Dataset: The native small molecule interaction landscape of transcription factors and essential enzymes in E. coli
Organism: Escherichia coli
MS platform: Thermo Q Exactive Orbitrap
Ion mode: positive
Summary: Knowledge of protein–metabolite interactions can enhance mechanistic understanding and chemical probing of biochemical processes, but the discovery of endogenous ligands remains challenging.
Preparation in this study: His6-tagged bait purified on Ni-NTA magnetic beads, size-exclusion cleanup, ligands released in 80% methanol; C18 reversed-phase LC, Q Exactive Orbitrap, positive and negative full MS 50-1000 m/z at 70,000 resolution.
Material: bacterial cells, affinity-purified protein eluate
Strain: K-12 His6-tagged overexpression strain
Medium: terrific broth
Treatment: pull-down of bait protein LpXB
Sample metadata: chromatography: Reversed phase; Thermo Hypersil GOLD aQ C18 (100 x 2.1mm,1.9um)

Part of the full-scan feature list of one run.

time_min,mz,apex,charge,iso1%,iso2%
5.23,240.221,5.6e4,-,-,-
5.23,202.216,5.2e4,-,-,-
5.25,300.264,9.6e4,-,-,-
5.25,377.178,6.6e4,-,-,-
5.25,204.251,6.5e4,-,-,-
5.25,317.210,6.5e4,-,-,-
5.25,317.218,6.2e4,-,-,-
5.25,194.117,3.7e4,-,-,-
5.27,381.190,8.4e4,-,-,-
5.38,342.196,8.9e4,-,-,-
5.40,126.127,5.8e4,-,-,-
5.42,363.147,7.7e4,-,-,-
5.44,514.252,4.9e4,-,-,-
5.48,152.070,5.3e4,-,-,-
5.48,709.185,5.1e4,-,-,-
5.50,419.118,5.1e4,-,-,-
5.52,265.366,9.7e4,-,-,-
5.52,241.230,4.8e4,-,-,-
5.52,329.246,4.4e4,-,-,-
5.57,525.083,4.2e4,-,-,-
5.61,514.251,4.2e4,-,-,-
5.61,118.020,3.9e4,-,-,-
5.63,180.101,7.4e4,-,-,-
5.63,493.406,5.5e4,-,-,-
5.63,202.216,5.4e4,-,-,-
5.65,294.178,5.1e4,-,-,-
5.67,341.995,5.4e4,-,-,-
5.74,192.174,5.5e4,-,-,-
5.76,156.078,7.1e4,-,-,-
5.76,204.250,5.3e4,-,-,-
5.76,364.187,5.0e4,-,-,-
5.78,553.129,7.0e4,-,-,-
5.78,877.817,5.4e4,-,-,-
5.78,274.909,5.3e4,-,-,-
5.78,432.017,3.8e4,-,-,-
5.80,323.181,5.8e4,-,-,-
5.80,118.020,4.7e4,-,-,-
5.82,326.053,7.7e4,-,-,-
5.82,392.024,7.0e4,-,-,-
5.82,208.938,6.3e4,-,-,-
5.82,419.118,5.3e4,-,-,-
5.82,240.221,5.0e4,-,-,-
5.82,352.032,4.0e4,-,-,-
5.84,308.175,3.9e4,-,-,-
5.86,168.945,6.9e4,-,-,-
5.86,234.917,6.7e4,-,-,-
5.86,314.279,5.8e4,-,-,-
5.86,157.988,4.1e4,-,-,-
5.88,144.927,6.5e4,-,-,-
5.91,525.083,6.6e4,-,-,-
5.91,181.130,6.5e4,-,-,-
5.91,509.140,4.6e4,-,-,-
5.93,197.164,6.3e4,-,-,-
5.97,121.130,3.8e4,-,-,-
6.01,459.110,7.4e4,-,-,-
6.05,367.210,4.7e4,-,-,-
6.12,132.138,6.2e4,-,-,-
6.12,118.225,5.4e4,-,-,-
6.14,192.174,8.9e4,-,-,-
6.20,203.242,8.7e4,-,-,-
6.20,329.245,4.7e4,-,-,-
6.31,202.216,6.2e4,-,-,-
6.31,255.219,6.0e4,-,-,-
6.33,180.101,7.6e4,-,-,-
6.35,324.169,8.7e4,-,-,-
6.39,401.108,6.3e4,-,-,-
6.48,224.257,5.6e4,-,-,-
6.48,186.221,5.6e4,-,-,-
6.50,403.109,7.8e4,-,-,-
6.52,359.133,9.5e4,-,-,-
6.52,218.189,8.5e4,-,-,-
6.54,118.020,6.1e4,-,-,-
6.54,357.144,5.1e4,-,-,-
6.60,234.085,6.7e4,-,-,-
6.62,1067.416,9.0e4,-,-,-
6.70,368.151,7.6e4,-,-,-
6.75,362.132,7.4e4,-,-,-
6.75,255.219,7.2e4,-,-,-
6.79,181.130,7.7e4,-,-,-
6.87,294.178,6.6e4,-,-,-
6.93,470.326,7.0e4,-,-,-
6.95,234.085,9.6e4,-,-,-
6.95,877.817,8.2e4,-,-,-
6.95,531.418,6.2e4,-,-,-
6.97,121.130,6.6e4,-,-,-
6.99,357.144,7.8e4,-,-,-
7.01,401.108,8.1e4,-,-,-
7.03,258.216,9.9e4,-,-,-
7.05,397.110,7.0e4,-,-,-
7.08,362.133,9.0e4,-,-,-
7.10,400.110,7.8e4,-,-,-
7.14,324.170,8.6e4,-,-,-
7.16,181.131,7.6e4,-,-,-
7.18,118.019,9.2e4,-,-,-
7.20,561.429,1.1e5,-,-,-
7.22,1067.411,1.0e5,-,-,-
7.38,164.143,9.5e4,-,-,-
7.38,362.133,8.4e4,-,-,-
7.42,258.216,1.0e5,-,-,-
7.46,381.127,7.5e4,-,-,-
7.50,441.370,8.2e4,-,-,-
7.52,265.134,1.1e5,-,-,-
7.52,425.376,1.0e5,-,-,-
7.68,118.020,1.0e5,-,-,-
7.76,381.127,8.2e4,-,-,-
7.78,518.406,8.8e4,-,-,-
7.81,1067.408,1.0e5,-,-,-
7.98,369.202,9.2e4,-,-,-
8.00,364.148,1.1e5,-,-,-
8.04,518.310,9.8e4,-,-,-
8.04,405.277,9.8e4,-,-,-
8.06,425.376,7.5e4,-,-,-
8.39,531.446,8.9e4,-,-,-
